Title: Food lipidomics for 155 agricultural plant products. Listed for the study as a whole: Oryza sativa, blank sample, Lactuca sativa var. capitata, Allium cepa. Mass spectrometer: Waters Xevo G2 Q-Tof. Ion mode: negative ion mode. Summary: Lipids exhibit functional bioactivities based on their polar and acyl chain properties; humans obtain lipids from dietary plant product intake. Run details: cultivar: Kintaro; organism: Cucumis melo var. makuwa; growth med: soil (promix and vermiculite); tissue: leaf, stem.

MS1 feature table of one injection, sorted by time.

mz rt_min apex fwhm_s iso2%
732.436 8.88 4.8e2 2 -
181.938 8.88 2.5e2 2 -
101.935 8.88 2.4e2 2 -
939.540 8.88 2.2e2 2 -
221.841 8.89 3.4e2 2 -
693.447 8.89 7.3e2 5 -
692.434 8.89 3.2e2 3 -
670.454 8.90 6.1e2 5 -
697.477 8.90 2.5e2 3 -
195.809 8.90 4.1e2 2 -
299.205 8.91 5.2e2 4 -
137.029 8.91 4.0e2 2 -
124.052 8.91 3.0e2 2 -
142.883 8.91 2.9e2 7 -
727.421 8.91 3.6e2 2 -
754.429 8.91 2.3e2 3 -
130.040 8.92 2.0e2 2 -
670.457 8.92 7.7e2 5 -
146.969 8.92 4.4e2 5 -
150.066 8.92 2.8e2 2 -
318.720 8.92 2.2e2 2 -
107.027 8.92 2.3e2 3 -
195.813 8.93 4.2e2 2 -
320.715 8.93 3.2e2 5 -
123.055 8.94 2.0e2 2 -
144.881 8.94 4.1e2 3 -
159.976 8.94 3.4e2 2 -
134.891 8.95 2.3e2 1 -
322.717 8.96 3.1e2 4 -
696.469 8.96 2.6e2 1 -
121.042 8.97 3.2e2 1 -
692.442 8.97 2.3e2 2 -
938.535 8.97 2.8e2 3 -
127.050 8.97 2.8e2 3 -
694.455 8.98 3.7e2 2 -
697.492 8.98 2.8e2 2 -
221.846 8.98 2.5e2 6 -
195.809 8.99 7.4e2 5 -
299.201 8.99 4.6e2 3 -
144.882 8.99 3.5e2 6 -
201.960 8.99 2.3e2 2 -
124.051 9.00 2.2e2 5 -
485.290 9.00 2.0e2 4 -
195.812 9.00 6.0e2 2 -
101.934 9.01 2.7e2 2 -
221.840 9.01 2.7e2 2 -
182.835 9.01 2.0e2 3 -
732.447 9.01 4.4e2 3 -
952.521 9.01 2.8e2 3 -
219.845 9.02 4.1e2 6 -
694.458 9.02 3.0e2 5 -
322.717 9.02 3.0e2 2 -
699.494 9.02 2.0e2 3 -
123.056 9.03 2.8e2 1 -
195.812 9.03 5.8e2 1 -
733.450 9.04 3.2e2 2 -
146.962 9.04 2.8e2 2 -
124.049 9.04 2.8e2 2 -
136.049 9.05 2.9e2 2 -
257.819 9.05 2.8e2 1 -
160.894 9.05 2.1e2 2 -
134.033 9.06 3.8e2 1 -
951.500 9.06 2.2e2 2 -
123.055 9.06 2.3e2 3 -
696.470 9.06 2.0e2 3 -
670.454 9.07 5.9e2 4 -
106.039 9.07 2.3e2 2 -
199.808 9.07 5.2e2 2 -
732.438 9.07 4.9e2 2 -
197.808 9.08 7.4e2 5 -
150.066 9.08 3.1e2 1 -
146.968 9.09 3.0e2 1 -
756.444 9.09 4.7e2 2 -
182.837 9.09 3.2e2 2 -
699.500 9.09 2.4e2 4 -
952.517 9.09 2.2e2 2 -
127.051 9.10 2.5e2 1 -
754.425 9.11 4.5e2 2 -
146.965 9.11 3.1e2 2 -
144.883 9.12 3.5e2 2 -
732.451 9.12 2.6e2 2 -
299.202 9.12 5.2e2 5 -
112.999 9.12 2.5e2 2 -
136.053 9.12 2.2e2 3 -
150.061 9.12 2.2e2 1 -
324.712 9.12 2.1e2 2 -
159.980 9.13 2.6e2 3 -
672.468 9.13 2.5e2 3 -
195.810 9.13 5.8e2 5 -
124.055 9.13 2.0e2 3 -
697.477 9.14 4.2e2 4 -
199.804 9.14 3.7e2 3 -
951.515 9.15 7.4e2 3 -
695.463 9.15 4.2e2 1 -
756.437 9.15 3.4e2 3 -
159.975 9.15 3.2e2 2 -
692.430 9.15 2.0e2 2 -
299.195 9.15 6.2e2 2 -
954.518 9.15 5.5e2 2 -
952.505 9.15 4.2e2 4 -
120.058 9.15 2.8e2 2 -
146.964 9.16 4.8e2 2 -
123.058 9.16 2.2e2 2 -
692.438 9.16 2.3e2 2 -
953.521 9.17 4.2e2 4 -
672.467 9.17 2.7e2 1 -
694.456 9.17 2.4e2 4 -
195.814 9.17 4.0e2 2 -
952.523 9.17 3.6e2 3 -
732.456 9.17 3.2e2 2 -
142.885 9.17 2.3e2 1 -
199.807 9.18 3.4e2 4 -
134.036 9.18 3.4e2 2 -
137.033 9.18 2.6e2 3 -
221.836 9.19 2.1e2 2 -
754.436 9.19 3.6e2 7 -
322.712 9.19 3.4e2 2 -
756.451 9.19 3.3e2 2 -
320.716 9.19 3.2e2 2 -
121.037 9.19 2.2e2 2 -
136.050 9.19 2.0e2 4 -
146.964 9.20 4.2e2 6 -
732.442 9.20 3.3e2 6 -
124.051 9.22 2.9e2 3 -
137.029 9.22 2.0e2 2 -
107.024 9.22 2.0e2 2 -
671.470 9.23 6.9e2 3 -
219.843 9.24 3.5e2 1 -
938.533 9.25 4.2e2 4 -
320.714 9.25 3.2e2 3 -
121.041 9.25 2.1e2 2 -
197.811 9.25 6.8e2 2 -
694.456 9.25 5.8e2 1 -
939.541 9.25 4.7e2 2 -
120.056 9.25 2.7e2 2 -
672.463 9.26 5.8e2 4 -
187.943 9.26 2.2e2 2 -
136.055 9.26 3.8e2 1 -
691.438 9.27 6.6e2 2 -
160.892 9.27 5.4e2 1 -
976.826 9.27 3.6e2 4 -
695.462 9.28 5.7e2 3 -
952.519 9.30 5.2e2 2 -
951.516 9.30 3.6e2 3 -
733.448 9.30 6.2e2 1 -
695.476 9.30 4.3e2 2 -
754.423 9.30 3.5e2 3 -
255.824 9.30 2.4e2 5 -
955.532 9.32 2.6e2 3 -
106.040 9.32 2.5e2 4 -
123.054 9.32 2.2e2 2 -
755.436 9.32 2.1e2 4 -
142.881 9.32 5.9e2 2 -
939.535 9.32 4.5e2 2 -
199.805 9.32 3.8e2 2 -
134.037 9.32 3.0e2 3 -
813.400 9.32 2.3e2 3 -
299.200 9.32 7.3e2 3 -
691.429 9.33 7.1e2 2 -
734.462 9.33 2.3e2 3 -
187.942 9.33 2.0e2 4 -
697.482 9.34 3.9e2 7 -
130.040 9.34 2.7e2 3 -
139.011 9.34 2.4e2 2 -
320.718 9.35 3.3e2 3 -
696.464 9.35 3.0e2 4 -
243.905 9.35 2.2e2 2 -
699.498 9.35 2.0e2 2 -
195.812 9.36 6.5e2 7 -
221.845 9.36 3.1e2 6 -
159.980 9.36 4.9e2 2 -
951.505 9.36 3.5e2 3 -
219.844 9.36 2.9e2 3 -
733.455 9.36 3.4e2 2 -
231.932 9.37 3.7e2 1 -
938.537 9.38 6.4e2 5 23
142.885 9.39 2.4e2 1 -
694.446 9.39 4.8e2 2 -
219.848 9.39 3.3e2 4 -
257.815 9.41 2.2e2 3 -
121.041 9.41 2.0e2 4 -
144.881 9.42 4.1e2 11 -
673.475 9.42 2.4e2 3 -
106.042 9.42 3.6e2 3 -
197.812 9.43 7.1e2 2 -
123.057 9.43 4.4e2 1 -
754.435 9.43 4.0e2 1 -
691.427 9.43 6.9e2 4 -
672.465 9.43 5.2e2 3 -
142.884 9.43 3.0e2 5 -
696.477 9.43 2.5e2 4 -
733.442 9.43 2.2e2 2 -
951.519 9.44 3.8e2 3 -
148.050 9.44 2.5e2 3 -
146.968 9.45 5.0e2 1 -
195.813 9.45 4.4e2 2 -
344.183 9.45 2.3e2 2 -
670.451 9.46 6.1e2 2 -
939.540 9.46 4.2e2 1 -
692.432 9.46 2.2e2 5 -
107.025 9.47 2.4e2 1 -
144.884 9.47 3.9e2 6 -
134.036 9.47 2.4e2 3 -
123.054 9.48 2.3e2 4 -
221.844 9.48 3.5e2 3 -
324.716 9.49 2.7e2 3 -
937.540 9.49 4.8e2 4 -
101.935 9.49 2.3e2 2 -
732.453 9.49 4.4e2 2 -
691.437 9.51 6.0e2 4 -
197.806 9.51 5.0e2 2 -
159.977 9.51 2.2e2 5 -
300.201 9.51 2.1e2 3 -
695.469 9.51 5.0e2 10 -
727.412 9.51 2.0e2 4 -
952.519 9.52 3.4e2 3 -
697.481 9.52 2.4e2 1 -
951.524 9.52 2.0e2 3 -
142.882 9.53 3.9e2 3 -
670.458 9.53 6.7e2 4 -
187.941 9.54 2.1e2 2 -
134.036 9.54 2.7e2 1 -
144.880 9.55 4.6e2 5 -
320.715 9.55 2.4e2 4 -
322.715 9.55 4.0e2 2 -
692.426 9.55 2.1e2 2 -
691.434 9.56 7.3e2 10 -
197.810 9.56 6.2e2 4 -
756.445 9.56 2.2e2 3 -
123.053 9.56 3.9e2 3 -
134.038 9.56 3.1e2 2 -
137.010 9.56 2.3e2 3 -
732.446 9.57 3.2e2 5 -
672.472 9.57 4.8e2 1 -
937.545 9.57 4.1e2 3 -
146.967 9.57 3.6e2 2 -
195.812 9.57 6.5e2 8 -
219.849 9.57 5.5e2 1 -
951.504 9.57 2.3e2 3 -
320.721 9.58 4.1e2 2 -
952.518 9.58 3.0e2 2 -
180.861 9.58 2.4e2 3 -
221.842 9.58 2.1e2 4 -
776.421 9.58 2.0e2 3 -
671.471 9.58 7.6e2 7 -
136.046 9.58 2.1e2 4 -
101.935 9.58 2.0e2 3 -
670.449 9.59 5.9e2 3 -
109.039 9.59 5.0e2 1 -
693.456 9.59 5.0e2 1 -
142.878 9.59 2.5e2 3 -
255.822 9.59 2.1e2 2 -
120.056 9.59 2.3e2 2 -
734.458 9.59 2.3e2 3 -
243.897 9.60 2.5e2 1 -
134.894 9.60 2.4e2 2 -
144.882 9.60 5.1e2 3 -
146.964 9.61 3.2e2 2 -
694.452 9.61 4.0e2 2 -
732.434 9.61 3.0e2 2 -
106.042 9.61 2.4e2 2 -
130.041 9.62 2.5e2 3 -
695.471 9.62 6.9e2 6 -
693.447 9.62 7.3e2 3 -
195.808 9.62 4.8e2 3 -
257.829 9.63 3.5e2 2 -
692.431 9.63 3.3e2 3 -
243.904 9.63 2.4e2 3 -
754.432 9.63 2.2e2 2 -
430.635 9.63 1.9e2 2 -
101.931 9.64 2.4e2 1 -
255.825 9.64 3.2e2 3 -
136.050 9.64 3.0e2 3 -
755.429 9.65 4.8e2 2 -
694.446 9.65 2.5e2 3 -
243.895 9.65 3.8e2 1 -
697.477 9.66 3.4e2 6 -
693.456 9.66 6.5e2 2 -
322.713 9.66 3.5e2 2 -
144.880 9.66 3.1e2 2 -
221.840 9.67 3.1e2 3 -
938.543 9.68 3.6e2 2 -
158.889 9.68 2.0e2 3 -
951.518 9.68 2.5e2 2 -
938.524 9.69 4.6e2 2 -
937.532 9.69 4.4e2 2 -
187.943 9.70 2.8e2 3 -
144.884 9.70 4.9e2 4 -
219.845 9.70 4.4e2 4 -
134.036 9.71 2.9e2 3 -
696.477 9.71 2.0e2 3 -
938.542 9.72 3.8e2 1 -
124.055 9.72 2.2e2 2 -
691.432 9.72 7.5e2 5 -
754.430 9.72 3.6e2 4 -
322.717 9.72 3.6e2 4 -
150.069 9.72 2.1e2 3 -
697.486 9.72 2.1e2 2 -
255.821 9.73 3.2e2 5 -
142.884 9.74 3.7e2 4 -
694.458 9.74 3.4e2 2 -
755.429 9.74 2.0e2 2 -
672.484 9.75 3.6e2 2 -
320.717 9.75 2.6e2 5 -
124.049 9.75 2.5e2 2 -
123.056 9.75 2.4e2 4 -
142.880 9.76 3.8e2 1 -
299.200 9.77 7.2e2 7 -
939.521 9.77 2.8e2 3 -
695.469 9.77 4.8e2 1 -
696.470 9.77 4.6e2 4 -
670.455 9.78 7.1e2 11 -
672.469 9.78 4.6e2 6 -
324.710 9.78 3.4e2 1 -
200.861 9.78 3.0e2 1 -
107.026 9.78 2.4e2 5 -
1004.841 9.78 4.3e2 2 -
257.819 9.79 2.9e2 3 -
146.962 9.79 2.8e2 4 -
142.883 9.79 2.7e2 3 -
734.460 9.79 2.7e2 3 -
754.429 9.79 4.5e2 2 -
952.504 9.79 2.4e2 2 -
180.839 9.80 7.8e2 9 -
693.454 9.80 7.3e2 2 -
144.882 9.80 4.5e2 3 -
187.944 9.80 3.8e2 3 -
938.541 9.81 5.7e2 2 -
219.846 9.81 3.9e2 2 -
692.440 9.81 2.8e2 4 -
732.440 9.81 2.4e2 2 -
162.834 9.81 2.0e2 2 -
127.050 9.81 2.7e2 2 -
695.455 9.82 5.5e2 3 -
670.441 9.82 5.7e2 3 -
122.036 9.82 2.3e2 1 -
299.200 9.83 6.3e2 2 -
951.511 9.83 3.6e2 3 -
106.042 9.83 2.7e2 2 -
694.441 9.84 5.8e2 3 -
322.713 9.85 3.5e2 4 -
732.447 9.85 3.2e2 3 -
101.934 9.85 2.2e2 4 -
150.070 9.85 2.0e2 2 -
1003.834 9.86 2.2e2 2 -
698.487 9.86 2.2e2 3 -
1472.934 9.86 2.3e2 2 -
299.199 9.87 6.6e2 4 -
939.516 9.87 2.8e2 3 -
951.517 9.87 3.5e2 2 -
938.531 9.87 3.2e2 2 -
754.426 9.87 2.9e2 4 -
940.541 9.87 2.5e2 2 -
672.458 9.87 2.8e2 2 -
693.457 9.88 4.9e2 2 -
221.847 9.88 2.6e2 3 -
243.897 9.88 2.2e2 4 -
144.880 9.88 4.0e2 2 -
187.945 9.88 2.9e2 3 -
137.008 9.88 2.2e2 4 -
695.466 9.89 5.2e2 5 -
199.802 9.89 3.5e2 2 -
691.428 9.90 4.9e2 7 -
182.835 9.90 2.2e2 3 -
197.805 9.91 5.8e2 3 -
146.969 9.91 3.6e2 8 -
697.483 9.92 3.3e2 4 -
672.463 9.92 2.4e2 2 -
127.053 9.92 2.0e2 2 -
123.057 9.92 4.5e2 2 -
106.041 9.93 2.2e2 5 -
951.514 9.93 4.5e2 3 -
694.450 9.93 2.9e2 4 -
144.880 9.94 3.1e2 3 -
320.721 9.95 4.4e2 2 -
159.974 9.95 3.4e2 3 -
673.469 9.95 3.4e2 2 -
110.039 9.95 2.0e2 1 -
672.475 9.95 5.9e2 2 -
139.009 9.95 2.7e2 1 -
148.049 9.95 2.6e2 1 -
201.946 9.95 2.3e2 2 -
937.533 9.96 7.1e2 2 -
101.935 9.96 2.2e2 4 -
299.203 9.96 7.8e2 3 -
195.813 9.96 6.4e2 4 -
221.839 9.96 2.7e2 2 -
699.503 9.96 2.1e2 2 -
156.894 9.96 2.0e2 3 -
146.966 9.97 5.3e2 3 -
322.715 9.97 3.2e2 4 -
693.443 9.97 6.0e2 2 -
670.458 9.97 5.9e2 5 -
148.052 9.97 2.6e2 7 -
691.439 9.98 5.9e2 8 -
756.445 9.98 5.3e2 3 -
219.846 9.98 2.3e2 2 -
695.462 9.98 7.6e2 4 -
300.208 9.99 3.1e2 3 -
952.523 9.99 2.7e2 4 -
